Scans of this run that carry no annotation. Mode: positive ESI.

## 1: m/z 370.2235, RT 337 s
97.066 ... 37, 117.092 ... 36, 127.111 ... 32, 141.046 ... 32, 142.995 ... 34, 153.086 ... 32, 167.110 ... 31, 171.105 ... 31, 183.044 ... 32, 190.090 ... 39, 203.124 ... 37, 211.265 ... 47, 216.196 ... 33, 254.248 ... 66, 256.112 ... 31, 259.242 ... 49, 268.263 ... 999, 269.210 ... 30, 269.260 ... 104, 270.266 ... 55, 282.276 ... 225, 282.319 ... 37, 311.230 ... 38, 323.093 ... 31, 327.132 ... 31, 345.268 ... 34, 362.090 ... 32, 368.263 ... 32

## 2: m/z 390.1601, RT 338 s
86.106 ... 230, 125.096 ... 444, 145.131 ... 234, 149.021 ... 351, 171.097 ... 481, 189.121 ... 334, 201.147 ... 595, 219.182 ... 261, 227.124 ... 621, 243.156 ... 494, 245.135 ... 719, 254.249 ... 307, 259.163 ... 434, 261.172 ... 227, 269.186 ... 261, 271.184 ... 241, 287.187 ... 742, 288.192 ... 247, 303.189 ... 274, 305.208 ... 281, 325.161 ... 250, 349.129 ... 378, 367.144 ... 999, 371.241 ... 264, 372.203 ... 241, 385.157 ... 287, 385.162 ... 825, 387.152 ... 281

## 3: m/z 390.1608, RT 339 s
107.093 ... 205, 127.110 ... 187, 177.117 ... 196, 189.113 ... 209, 198.955 ... 187, 201.151 ... 650, 227.129 ... 268, 243.161 ... 330, 245.136 ... 582, 246.183 ... 187, 253.206 ... 199, 261.175 ... 249, 269.186 ... 227, 279.181 ... 218, 287.188 ... 486, 287.324 ... 196, 288.244 ... 224, 289.227 ... 190, 305.204 ... 314, 349.189 ... 233, 367.146 ... 999, 368.150 ... 274, 371.244 ... 349, 372.262 ... 196, 376.139 ... 212, 379.858 ... 193, 385.155 ... 650, 385.368 ... 193

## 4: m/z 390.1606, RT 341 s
148.980 ... 225, 173.095 ... 229, 201.149 ... 341, 202.963 ... 229, 217.127 ... 253, 225.148 ... 437, 227.201 ... 281, 241.146 ... 281, 243.167 ... 429, 243.204 ... 261, 254.238 ... 381, 255.276 ... 225, 261.170 ... 325, 269.170 ... 373, 271.129 ... 225, 279.184 ... 273, 287.193 ... 465, 305.196 ... 397, 305.241 ... 269, 349.132 ... 465, 349.188 ... 409, 365.210 ... 245, 367.139 ... 999, 367.200 ... 221, 370.327 ... 241, 371.236 ... 233, 385.152 ... 445, 386.158 ... 285

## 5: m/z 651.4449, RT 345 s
252.263 ... 48, 264.265 ... 26, 282.277 ... 282, 283.283 ... 34, 297.238 ... 999, 298.243 ... 151, 299.241 ... 24, 300.288 ... 131, 377.191 ... 34

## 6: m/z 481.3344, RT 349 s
128.067 ... 53, 133.085 ... 93, 150.130 ... 48, 152.056 ... 55, 199.167 ... 999, 199.225 ... 48, 200.173 ... 157, 219.091 ... 51, 229.137 ... 46, 331.196 ... 49, 332.251 ... 58, 335.207 ... 47, 341.267 ... 505, 342.270 ... 88, 350.298 ... 59, 358.238 ... 48, 379.220 ... 63, 399.313 ... 96, 421.221 ... 201, 422.224 ... 107, 423.238 ... 53, 423.296 ... 53, 437.187 ... 113, 438.191 ... 87, 441.179 ... 53, 442.197 ... 79, 455.180 ... 71, 456.208 ... 98

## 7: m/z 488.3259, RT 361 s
97.100 ... 164, 105.068 ... 125, 123.080 ... 121, 133.087 ... 150, 137.063 ... 133, 165.116 ... 152, 191.108 ... 133, 195.064 ... 115, 205.135 ... 144, 223.976 ... 117, 229.146 ... 144, 230.195 ... 117, 234.979 ... 140, 239.141 ... 152, 251.117 ... 127, 273.004 ... 123, 309.288 ... 180, 363.310 ... 421, 364.314 ... 186, 367.286 ... 164, 407.285 ... 170, 407.340 ... 121, 408.367 ... 999, 409.370 ... 303, 419.166 ... 170, 422.233 ... 135, 429.272 ... 140, 472.336 ... 121

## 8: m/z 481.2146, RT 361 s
97.060 ... 116, 101.960 ... 118, 107.091 ... 134, 109.102 ... 116, 186.158 ... 149, 223.138 ... 122, 244.156 ... 124, 253.108 ... 177, 261.169 ... 153, 269.173 ... 186, 287.179 ... 175, 313.195 ... 213, 318.170 ... 147, 331.215 ... 237, 335.327 ... 116, 339.325 ... 200, 350.293 ... 130, 352.311 ... 130, 357.234 ... 140, 375.250 ... 293, 399.245 ... 120, 401.262 ... 605, 419.224 ... 118, 419.267 ... 277, 420.285 ... 130, 467.316 ... 126, 479.290 ... 153, 481.214 ... 999

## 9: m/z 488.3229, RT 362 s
109.063 ... 420, 109.098 ... 382, 133.087 ... 426, 135.071 ... 388, 145.042 ... 503, 161.130 ... 433, 165.090 ... 420, 170.129 ... 426, 191.158 ... 414, 195.125 ... 484, 197.124 ... 382, 211.126 ... 420, 227.189 ... 433, 236.985 ... 401, 295.246 ... 407, 353.323 ... 388, 363.303 ... 643, 383.151 ... 388, 402.161 ... 496, 407.276 ... 420, 407.326 ... 999, 408.369 ... 630, 409.371 ... 547, 409.404 ... 388, 419.183 ... 522, 420.201 ... 388, 424.155 ... 388, 486.767 ... 522

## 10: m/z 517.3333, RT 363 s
89.060 ... 36, 105.074 ... 49, 117.090 ... 40, 151.820 ... 36, 161.137 ... 58, 169.117 ... 42, 180.095 ... 39, 203.076 ... 50, 205.130 ... 48, 205.164 ... 41, 220.169 ... 37, 236.092 ... 39, 243.139 ... 54, 246.161 ... 37, 247.238 ... 49, 313.169 ... 37, 331.208 ... 41, 339.174 ... 39, 379.091 ... 44, 415.208 ... 39, 420.246 ... 39, 434.232 ... 36, 483.167 ... 44, 497.344 ... 67, 500.305 ... 39, 501.303 ... 53, 514.344 ... 53, 517.331 ... 999

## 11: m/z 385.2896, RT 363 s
106.083 ... 248, 108.083 ... 255, 112.876 ... 179, 113.096 ... 206, 117.090 ... 198, 130.054 ... 187, 133.062 ... 229, 143.109 ... 252, 159.120 ... 195, 167.068 ... 179, 169.155 ... 210, 175.115 ... 244, 177.157 ... 183, 185.172 ... 236, 189.091 ... 221, 197.109 ... 198, 226.225 ... 229, 227.131 ... 244, 234.080 ... 263, 247.250 ... 191, 255.226 ... 488, 272.843 ... 267, 321.269 ... 236, 336.741 ... 210, 356.175 ... 210, 366.217 ... 271, 383.232 ... 225, 385.295 ... 999

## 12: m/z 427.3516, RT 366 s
86.104 ... 22, 95.089 ... 23, 98.056 ... 21, 103.051 ... 21, 110.103 ... 22, 134.090 ... 20, 146.078 ... 20, 146.165 ... 22, 153.113 ... 23, 167.083 ... 21, 227.206 ... 25, 228.117 ... 21, 260.040 ... 21, 298.286 ... 22, 308.292 ... 999, 308.342 ... 50, 309.297 ... 273, 310.295 ... 35, 322.309 ... 439, 323.312 ... 170, 351.228 ... 21, 404.783 ... 21, 425.372 ... 31, 427.354 ... 389

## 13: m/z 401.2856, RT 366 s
97.101 ... 47, 101.063 ... 50, 125.115 ... 51, 133.082 ... 96, 134.084 ... 54, 177.117 ... 53, 183.174 ... 48, 189.053 ... 47, 213.107 ... 47, 227.201 ... 162, 228.211 ... 48, 257.252 ... 56, 270.246 ... 98, 276.001 ... 56, 282.284 ... 80, 283.280 ... 61, 294.253 ... 59, 296.040 ... 56, 296.294 ... 627, 297.298 ... 231, 311.192 ... 52, 315.153 ... 55, 319.277 ... 78, 320.289 ... 48, 377.220 ... 59, 399.219 ... 51, 399.353 ... 126, 401.285 ... 999

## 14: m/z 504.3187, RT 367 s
89.057 ... 99, 97.106 ... 55, 100.917 ... 42, 113.133 ... 45, 117.089 ... 45, 133.084 ... 127, 134.112 ... 42, 169.189 ... 82, 177.109 ... 110, 178.113 ... 80, 179.104 ... 46, 209.132 ... 46, 211.204 ... 42, 213.223 ... 65, 221.138 ... 63, 239.149 ... 115, 240.148 ... 68, 351.148 ... 44, 407.332 ... 999, 408.341 ... 384, 409.342 ... 85, 414.144 ... 54, 423.157 ... 50, 424.359 ... 660, 424.463 ... 43, 425.366 ... 183, 429.320 ... 103, 504.323 ... 48

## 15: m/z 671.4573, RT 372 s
89.058 ... 76, 101.056 ... 39, 109.098 ... 40, 129.125 ... 40, 133.086 ... 152, 137.133 ... 49, 145.085 ... 81, 189.115 ... 59, 195.118 ... 48, 199.136 ... 44, 221.139 ... 45, 225.741 ... 37, 227.200 ... 999, 228.202 ... 168, 251.142 ... 38, 272.241 ... 36, 277.162 ... 64, 297.248 ... 37, 338.268 ... 41, 339.193 ... 39, 345.256 ... 57, 359.280 ... 37, 415.338 ... 52, 415.658 ... 44, 628.398 ... 39, 669.410 ... 102, 669.421 ... 125, 671.459 ... 519

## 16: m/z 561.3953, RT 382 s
89.056 ... 305, 124.074 ... 165, 129.084 ... 157, 133.086 ... 370, 145.114 ... 165, 166.092 ... 162, 184.102 ... 131, 199.097 ... 148, 221.129 ... 136, 227.199 ... 489, 229.137 ... 129, 231.058 ... 148, 243.157 ... 155, 248.064 ... 131, 277.151 ... 145, 317.861 ... 157, 328.176 ... 138, 335.312 ... 143, 353.262 ... 148, 369.232 ... 162, 413.195 ... 176, 429.225 ... 134, 461.250 ... 134, 476.374 ... 141, 540.318 ... 138, 559.214 ... 126, 559.328 ... 238, 561.391 ... 999

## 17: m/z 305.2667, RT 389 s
89.062 ... 405, 107.073 ... 226, 117.085 ... 176, 125.130 ... 231, 137.005 ... 96, 137.154 ... 165, 143.062 ... 140, 151.096 ... 999, 222.097 ... 110, 227.221 ... 179, 229.071 ... 143, 243.232 ... 157, 245.064 ... 105, 261.250 ... 154, 282.275 ... 138, 286.058 ... 143, 286.280 ... 107, 287.192 ... 36, 287.236 ... 127, 289.237 ... 102, 289.275 ... 151, 293.064 ... 171

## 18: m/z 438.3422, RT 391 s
104.046 ... 112, 114.085 ... 110, 122.110 ... 109, 127.152 ... 118, 133.087 ... 112, 157.901 ... 103, 173.119 ... 112, 177.108 ... 116, 196.068 ... 121, 221.130 ... 129, 227.200 ... 999, 228.196 ... 281, 232.096 ... 169, 232.130 ... 112, 239.138 ... 114, 273.123 ... 112, 279.235 ... 175, 283.178 ... 158, 295.236 ... 134, 315.266 ... 103, 335.240 ... 114, 377.291 ... 138, 395.177 ... 309, 395.657 ... 118, 397.217 ... 103, 421.322 ... 206, 422.320 ... 112, 423.329 ... 110

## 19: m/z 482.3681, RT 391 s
103.053 ... 167, 125.095 ... 194, 133.085 ... 176, 138.089 ... 194, 144.077 ... 219, 146.057 ... 240, 158.154 ... 216, 177.139 ... 164, 178.159 ... 176, 203.170 ... 188, 227.201 ... 908, 228.202 ... 513, 255.242 ... 200, 318.717 ... 179, 324.915 ... 185, 337.267 ... 295, 352.313 ... 216, 368.310 ... 176, 389.313 ... 194, 399.309 ... 638, 400.311 ... 999, 401.321 ... 291, 403.234 ... 167, 412.245 ... 234, 414.201 ... 206, 465.350 ... 295, 474.313 ... 164, 479.338 ... 164

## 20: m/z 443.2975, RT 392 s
86.043 ... 97, 103.054 ... 118, 109.096 ... 97, 119.082 ... 106, 126.058 ... 78, 145.078 ... 87, 175.139 ... 81, 188.070 ... 75, 200.992 ... 114, 228.131 ... 106, 251.202 ... 91, 291.236 ... 87, 299.253 ... 92, 335.196 ... 91, 341.243 ... 105, 365.264 ... 76, 379.204 ... 100, 383.179 ... 94, 407.304 ... 86, 412.196 ... 83, 421.140 ... 83, 424.209 ... 92, 425.368 ... 86, 427.256 ... 91, 428.255 ... 98, 441.267 ... 197, 441.308 ... 84, 443.293 ... 999

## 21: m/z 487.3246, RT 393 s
97.104 ... 116, 102.065 ... 135, 111.119 ... 126, 121.096 ... 116, 127.138 ... 120, 133.085 ... 124, 174.991 ... 162, 191.144 ... 135, 207.139 ... 112, 223.141 ... 110, 261.832 ... 149, 262.727 ... 162, 279.161 ... 143, 281.258 ... 120, 286.173 ... 108, 352.322 ... 174, 352.354 ... 164, 353.327 ... 122, 369.283 ... 122, 399.065 ... 112, 407.322 ... 108, 424.168 ... 120, 426.743 ... 120, 454.357 ... 112, 472.355 ... 118, 479.257 ... 147, 485.307 ... 280, 487.325 ... 999

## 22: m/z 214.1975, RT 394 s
99.945 ... 37, 105.060 ... 143, 114.089 ... 360, 128.110 ... 329, 129.104 ... 236, 142.120 ... 285, 142.136 ... 335, 154.122 ... 285, 156.137 ... 230, 156.177 ... 186, 170.157 ... 273, 187.098 ... 130, 195.103 ... 341, 198.191 ... 422, 200.116 ... 192, 210.183 ... 248, 214.197 ... 999

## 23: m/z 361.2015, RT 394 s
117.094 ... 141, 135.113 ... 157, 149.126 ... 141, 163.142 ... 135, 179.088 ... 159, 205.158 ... 104, 215.172 ... 120, 240.098 ... 125, 247.232 ... 157, 255.181 ... 114, 277.165 ... 106, 280.817 ... 98, 281.245 ... 999, 282.246 ... 101, 283.298 ... 109, 287.712 ... 98, 299.252 ... 106, 315.153 ... 162, 326.241 ... 149, 329.694 ... 106, 338.684 ... 133, 339.160 ... 109, 343.263 ... 205, 345.228 ... 112, 345.309 ... 120, 350.180 ... 205, 354.186 ... 210, 359.202 ... 101

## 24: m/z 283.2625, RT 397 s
95.087 ... 789, 97.062 ... 776, 97.117 ... 605, 109.096 ... 815, 111.119 ... 749, 121.101 ... 552, 123.082 ... 592, 125.095 ... 578, 137.138 ... 644, 140.119 ... 999, 141.970 ... 565, 149.133 ... 934, 155.103 ... 605, 163.152 ... 658, 165.156 ... 802, 169.135 ... 605, 177.155 ... 828, 205.204 ... 802, 208.093 ... 828, 221.221 ... 671, 225.224 ... 671, 240.224 ... 671, 247.238 ... 683, 265.254 ... 605, 267.237 ... 789, 274.181 ... 828, 277.145 ... 578, 283.258 ... 894

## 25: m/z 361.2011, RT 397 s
105.052 ... 272, 109.106 ... 143, 110.979 ... 114, 122.107 ... 125, 136.071 ... 176, 153.131 ... 129, 163.070 ... 191, 164.081 ... 173, 181.164 ... 228, 187.141 ... 154, 214.915 ... 235, 217.106 ... 184, 221.117 ... 173, 225.021 ... 154, 231.046 ... 110, 239.156 ... 162, 241.233 ... 129, 245.064 ... 180, 247.229 ... 250, 250.081 ... 217, 281.239 ... 999, 282.242 ... 521, 283.268 ... 162, 313.070 ... 316, 321.234 ... 213, 329.246 ... 169, 359.209 ... 151, 359.243 ... 184

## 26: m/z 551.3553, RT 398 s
144.078 ... 55, 166.096 ... 46, 169.196 ... 48, 170.049 ... 52, 177.106 ... 107, 187.071 ... 43, 210.118 ... 57, 210.878 ... 53, 211.069 ... 48, 214.130 ... 42, 227.133 ... 61, 255.239 ... 44, 289.167 ... 49, 293.282 ... 43, 295.685 ... 42, 296.183 ... 60, 313.752 ... 49, 325.227 ... 45, 331.187 ... 49, 364.216 ... 55, 377.221 ... 49, 383.231 ... 73, 461.264 ... 52, 473.348 ... 57, 543.360 ... 45, 545.361 ... 99, 548.356 ... 49, 551.357 ... 999

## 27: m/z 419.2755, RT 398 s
85.102 ... 39, 99.118 ... 43, 142.065 ... 39, 163.079 ... 39, 163.102 ... 40, 201.113 ... 39, 232.269 ... 43, 239.142 ... 39, 255.232 ... 42, 262.148 ... 39, 269.180 ... 54, 271.191 ... 68, 282.129 ... 72, 293.144 ... 46, 315.217 ... 106, 316.232 ... 67, 318.196 ... 45, 333.163 ... 90, 333.240 ... 43, 353.215 ... 39, 395.175 ... 117, 395.673 ... 46, 396.179 ... 49, 399.430 ... 43, 413.181 ... 51, 415.173 ... 43, 417.354 ... 41, 419.278 ... 999

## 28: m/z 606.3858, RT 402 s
131.063 ... 160, 133.085 ... 442, 143.067 ... 148, 153.090 ... 151, 165.103 ... 158, 167.105 ... 177, 177.112 ... 260, 183.219 ... 146, 227.129 ... 146, 239.136 ... 168, 271.259 ... 165, 272.256 ... 146, 279.098 ... 197, 333.175 ... 153, 387.224 ... 151, 413.739 ... 146, 421.272 ... 163, 422.184 ... 148, 440.201 ... 173, 465.374 ... 204, 481.046 ... 163, 509.401 ... 267, 510.408 ... 153, 526.426 ... 999, 527.431 ... 513, 528.448 ... 163, 531.375 ... 241, 542.188 ... 158

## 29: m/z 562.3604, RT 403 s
90.061 ... 390, 93.070 ... 485, 101.053 ... 378, 103.069 ... 337, 105.070 ... 526, 137.096 ... 349, 147.041 ... 337, 147.082 ... 438, 151.104 ... 426, 165.093 ... 384, 203.088 ... 343, 240.160 ... 355, 243.160 ... 378, 245.133 ... 390, 255.224 ... 597, 287.213 ... 426, 321.245 ... 408, 369.149 ... 461, 381.658 ... 372, 383.715 ... 349, 389.826 ... 366, 415.220 ... 349, 465.385 ... 455, 466.378 ... 343, 482.395 ... 999, 483.404 ... 461, 521.136 ... 408, 559.371 ... 461

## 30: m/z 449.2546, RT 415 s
89.054 ... 377, 105.128 ... 314, 133.091 ... 331, 155.133 ... 291, 189.121 ... 291, 200.113 ... 371, 221.135 ... 342, 227.189 ... 297, 245.227 ... 371, 253.216 ... 297, 267.196 ... 382, 268.217 ... 331, 269.136 ... 320, 276.144 ... 400, 326.709 ... 325, 333.750 ... 382, 340.220 ... 365, 351.696 ... 737, 368.111 ... 314, 369.293 ... 999, 371.293 ... 451, 371.321 ... 320, 397.205 ... 422, 405.232 ... 297, 433.297 ... 291, 446.216 ... 308, 447.235 ... 365, 449.259 ... 514

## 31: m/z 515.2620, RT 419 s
89.058 ... 50, 125.097 ... 44, 133.083 ... 85, 158.078 ... 44, 177.112 ... 56, 179.118 ... 46, 239.146 ... 125, 240.111 ... 50, 245.161 ... 47, 272.267 ... 52, 317.781 ... 51, 321.202 ... 52, 364.227 ... 53, 381.150 ... 45, 395.316 ... 78, 417.244 ... 46, 417.736 ... 45, 432.714 ... 52, 435.367 ... 253, 435.419 ... 48, 436.368 ... 98, 437.376 ... 56, 443.733 ... 53, 453.331 ... 50, 512.329 ... 46, 512.406 ... 66, 513.339 ... 89, 515.267 ... 999

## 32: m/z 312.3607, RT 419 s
93.074 ... 68, 95.089 ... 57, 119.084 ... 54, 149.126 ... 49, 151.119 ... 53, 162.092 ... 20, 174.009 ... 16, 194.964 ... 43, 197.154 ... 55, 210.111 ... 39, 226.177 ... 35, 243.204 ... 57, 249.814 ... 82, 251.211 ... 72, 253.178 ... 52, 254.131 ... 45, 256.284 ... 14, 261.748 ... 77, 271.116 ... 63, 273.100 ... 30, 273.231 ... 85, 284.129 ... 48, 293.241 ... 70, 294.219 ... 41, 295.260 ... 42, 297.196 ... 52, 310.778 ... 42, 312.361 ... 999

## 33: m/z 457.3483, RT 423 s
99.045 ... 23, 109.064 ... 22, 141.086 ... 16, 147.121 ... 20, 164.098 ... 24, 168.097 ... 18, 207.182 ... 20, 229.189 ... 18, 253.827 ... 23, 257.230 ... 16, 283.268 ... 17, 297.148 ... 18, 301.157 ... 18, 315.149 ... 21, 323.276 ... 17, 326.305 ... 47, 327.314 ... 18, 338.337 ... 39, 346.355 ... 20, 357.783 ... 18, 378.709 ... 19, 381.251 ... 17, 435.912 ... 26, 437.345 ... 19, 439.347 ... 17, 453.336 ... 19, 455.297 ... 112, 457.349 ... 999

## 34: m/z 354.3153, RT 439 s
75.023 ... 202, 77.006 ... 224, 85.103 ... 202, 111.059 ... 404, 117.066 ... 234, 117.081 ... 245, 118.064 ... 213, 129.068 ... 209, 131.089 ... 227, 132.089 ... 249, 141.164 ... 285, 166.093 ... 245, 181.086 ... 242, 187.027 ... 216, 226.219 ... 202, 241.116 ... 227, 266.147 ... 238, 274.102 ... 238, 277.202 ... 213, 305.037 ... 216, 313.287 ... 299, 314.284 ... 213, 331.301 ... 703, 331.346 ... 220, 332.302 ... 653, 338.349 ... 234, 349.317 ... 252, 354.312 ... 999

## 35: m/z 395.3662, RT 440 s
89.058 ... 389, 102.070 ... 503, 107.068 ... 496, 113.110 ... 480, 119.085 ... 450, 133.078 ... 465, 146.106 ... 518, 151.089 ... 457, 177.085 ... 396, 177.111 ... 999, 197.221 ... 404, 199.021 ... 556, 214.176 ... 374, 217.031 ... 427, 221.138 ... 480, 237.043 ... 381, 240.228 ... 427, 243.151 ... 450, 265.165 ... 427, 267.261 ... 389, 304.225 ... 389, 311.188 ... 450, 313.292 ... 381, 323.200 ... 381, 327.147 ... 480, 352.353 ... 526, 352.386 ... 587, 363.870 ... 442

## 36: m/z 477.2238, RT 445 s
111.116 ... 78, 121.090 ... 75, 133.085 ... 100, 147.116 ... 104, 175.004 ... 68, 244.206 ... 69, 251.044 ... 999, 252.047 ... 177, 280.068 ... 94, 283.173 ... 229, 283.248 ... 70, 295.068 ... 73, 298.819 ... 68, 303.192 ... 73, 307.109 ... 678, 308.109 ... 250, 312.178 ... 73, 358.012 ... 68, 363.171 ... 775, 364.175 ... 171, 365.181 ... 79, 383.306 ... 79, 389.162 ... 91, 419.233 ... 819, 420.236 ... 307, 474.320 ... 137, 475.297 ... 776, 477.224 ... 406

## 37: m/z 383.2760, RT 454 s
113.136 ... 36, 131.086 ... 33, 133.085 ... 51, 149.129 ... 39, 151.109 ... 36, 151.167 ... 36, 159.112 ... 42, 161.130 ... 46, 165.118 ... 36, 171.126 ... 45, 173.140 ... 33, 193.186 ... 42, 194.127 ... 36, 219.209 ... 51, 248.857 ... 39, 255.210 ... 42, 259.182 ... 42, 271.063 ... 35, 271.253 ... 48, 288.194 ... 36, 316.262 ... 41, 325.205 ... 42, 325.282 ... 43, 338.359 ... 42, 347.285 ... 35, 367.257 ... 36, 381.313 ... 42, 383.277 ... 999

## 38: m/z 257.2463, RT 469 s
74.896 ... 601, 85.102 ... 320, 89.054 ... 533, 104.076 ... 504, 111.084 ... 631, 126.042 ... 97, 139.994 ... 533, 144.127 ... 786, 145.121 ... 999, 173.153 ... 417, 174.996 ... 262, 201.163 ... 611, 218.013 ... 349, 219.200 ... 660, 233.895 ... 136, 237.218 ... 524, 240.894 ... 272, 253.931 ... 524

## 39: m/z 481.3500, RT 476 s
89.058 ... 68, 111.077 ... 66, 125.055 ... 72, 125.095 ... 69, 133.084 ... 110, 139.079 ... 75, 148.031 ... 79, 155.111 ... 69, 168.105 ... 77, 172.116 ... 79, 177.112 ... 67, 184.986 ... 67, 199.116 ... 78, 228.214 ... 74, 266.144 ... 62, 346.207 ... 62, 351.688 ... 69, 396.111 ... 66, 397.125 ... 69, 398.346 ... 65, 439.125 ... 149, 439.321 ... 84, 441.148 ... 64, 441.202 ... 77, 442.110 ... 86, 478.799 ... 81, 479.339 ... 131, 481.351 ... 999

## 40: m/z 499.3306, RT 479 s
96.062 ... 60, 107.073 ... 60, 107.087 ... 66, 125.096 ... 162, 133.082 ... 189, 177.112 ... 59, 189.108 ... 62, 195.123 ... 411, 196.123 ... 65, 227.124 ... 245, 228.122 ... 72, 234.175 ... 58, 239.240 ... 62, 245.140 ... 88, 299.115 ... 58, 313.273 ... 85, 313.319 ... 62, 379.328 ... 64, 419.372 ... 999, 420.376 ... 266, 421.389 ... 81, 439.371 ... 66, 483.368 ... 228, 496.342 ... 58, 496.376 ... 76, 496.849 ... 60, 497.374 ... 63, 499.334 ... 76

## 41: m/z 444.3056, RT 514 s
89.058 ... 210, 107.091 ... 242, 109.073 ... 200, 109.100 ... 231, 113.096 ... 203, 117.084 ... 186, 131.086 ... 231, 139.119 ... 228, 145.098 ... 266, 149.095 ... 196, 159.065 ... 224, 170.132 ... 207, 189.121 ... 196, 210.114 ... 207, 216.928 ... 214, 250.038 ... 203, 307.173 ... 249, 361.218 ... 200, 396.265 ... 260, 400.046 ... 186, 400.142 ... 186, 401.350 ... 256, 425.377 ... 224, 427.371 ... 273, 433.318 ... 193, 439.243 ... 207, 442.371 ... 217, 444.304 ... 999

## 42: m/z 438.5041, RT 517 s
97.058 ... 49, 97.100 ... 60, 101.073 ... 47, 111.119 ... 46, 125.062 ... 58, 125.133 ... 50, 126.138 ... 72, 137.131 ... 53, 141.140 ... 54, 143.065 ... 57, 158.997 ... 52, 186.218 ... 74, 190.894 ... 54, 197.219 ... 54, 207.030 ... 50, 232.899 ... 62, 244.290 ... 53, 267.095 ... 46, 278.909 ... 70, 283.211 ... 50, 329.240 ... 51, 335.174 ... 47, 367.760 ... 66, 371.195 ... 62, 372.744 ... 51, 391.227 ... 98, 431.102 ... 53, 438.504 ... 999

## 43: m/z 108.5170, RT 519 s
87.001 ... 276, 97.517 ... 328, 98.511 ... 999, 98.572 ... 140, 100.508 ... 364, 106.522 ... 343

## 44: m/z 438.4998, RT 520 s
97.101 ... 78, 103.073 ... 67, 121.975 ... 81, 132.991 ... 86, 139.074 ... 66, 147.108 ... 72, 151.135 ... 94, 157.005 ... 100, 211.126 ... 81, 235.119 ... 112, 237.233 ... 80, 242.268 ... 62, 251.876 ... 86, 254.273 ... 98, 260.986 ... 67, 284.809 ... 67, 294.130 ... 95, 324.219 ... 97, 367.203 ... 89, 369.271 ... 69, 374.830 ... 62, 387.799 ... 89, 396.954 ... 61, 398.373 ... 76, 418.210 ... 73, 420.270 ... 70, 436.065 ... 67, 438.498 ... 999

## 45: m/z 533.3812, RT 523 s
101.057 ... 96, 102.875 ... 90, 109.098 ... 109, 166.088 ... 129, 175.136 ... 100, 177.116 ... 135, 178.993 ... 90, 227.197 ... 153, 263.233 ... 101, 274.794 ... 101, 279.161 ... 166, 296.077 ... 92, 312.017 ... 112, 316.124 ... 94, 319.193 ... 111, 342.279 ... 98, 356.322 ... 107, 381.794 ... 107, 383.334 ... 90, 421.739 ... 146, 447.358 ... 120, 489.804 ... 129, 490.841 ... 98, 495.303 ... 98, 502.336 ... 101, 530.820 ... 107, 531.380 ... 195, 533.382 ... 999

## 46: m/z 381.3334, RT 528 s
130.019 ... 336, 158.965 ... 277, 160.125 ... 520, 186.990 ... 512, 188.944 ... 353, 213.034 ... 420, 241.048 ... 378, 252.173 ... 361, 253.957 ... 529, 264.040 ... 361, 275.157 ... 319, 294.809 ... 327, 298.796 ... 277, 315.139 ... 571, 329.738 ... 462, 338.348 ... 428, 340.346 ... 588, 341.151 ... 302, 343.848 ... 395, 345.368 ... 453, 359.335 ... 395, 362.719 ... 487, 363.196 ... 470, 364.311 ... 285, 370.177 ... 344, 379.150 ... 470, 379.207 ... 537, 381.338 ... 999

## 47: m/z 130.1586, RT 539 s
111.021 ... 145, 130.160 ... 999

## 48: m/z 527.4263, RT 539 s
109.106 ... 131, 110.070 ... 138, 117.094 ... 111, 139.039 ... 173, 151.182 ... 109, 167.106 ... 109, 184.889 ... 118, 190.014 ... 113, 193.117 ... 128, 203.009 ... 123, 239.908 ... 118, 255.222 ... 141, 295.308 ... 131, 297.272 ... 168, 298.177 ... 118, 369.352 ... 126, 457.323 ... 141, 469.399 ... 131, 487.767 ... 123, 501.321 ... 118, 504.231 ... 160, 507.406 ... 207, 509.411 ... 113, 510.392 ... 187, 520.615 ... 150, 524.837 ... 150, 525.396 ... 187, 527.423 ... 999

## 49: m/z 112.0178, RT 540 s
88.001 ... 815, 91.010 ... 438, 97.012 ... 85, 98.004 ... 415, 100.012 ... 676, 101.009 ... 999, 106.015 ... 515, 107.015 ... 330, 108.961 ... 169, 109.017 ... 492, 109.972 ... 92, 110.014 ... 530

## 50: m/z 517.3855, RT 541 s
97.080 ... 155, 121.101 ... 135, 185.879 ... 135, 208.171 ... 145, 233.115 ... 999, 234.117 ... 145, 245.024 ... 130, 245.158 ... 117, 289.164 ... 158, 299.091 ... 147, 333.169 ... 168, 349.266 ... 150, 360.153 ... 127, 371.172 ... 173, 383.377 ... 125, 407.231 ... 117, 414.743 ... 145, 423.145 ... 160, 425.409 ... 114, 467.342 ... 147, 483.404 ... 119, 506.305 ... 117, 513.541 ... 122, 514.399 ... 142, 514.817 ... 107, 515.347 ... 338, 515.404 ... 137, 517.387 ... 686

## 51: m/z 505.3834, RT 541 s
83.048 ... 149, 86.091 ... 181, 116.051 ... 188, 153.001 ... 142, 184.135 ... 230, 195.131 ... 162, 207.159 ... 152, 209.100 ... 184, 239.154 ... 252, 244.033 ... 165, 263.166 ... 252, 277.166 ... 145, 283.168 ... 149, 317.940 ... 191, 335.233 ... 149, 337.103 ... 168, 351.215 ... 217, 422.348 ... 155, 425.358 ... 181, 426.345 ... 194, 445.338 ... 145, 461.320 ... 223, 463.384 ... 145, 499.342 ... 171, 503.350 ... 191, 503.397 ... 281, 503.428 ... 184, 505.382 ... 999

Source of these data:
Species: Homo sapiens
Acquired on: maXis
Sample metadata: extract: ethanol-water (1:1); method: C18 reverse phase, ESI positive, maXis Impact HD; clinical group: healthy; material: skin swab, palm
Project: Forensic study, swabs of hands and objects, 80 volunteers.
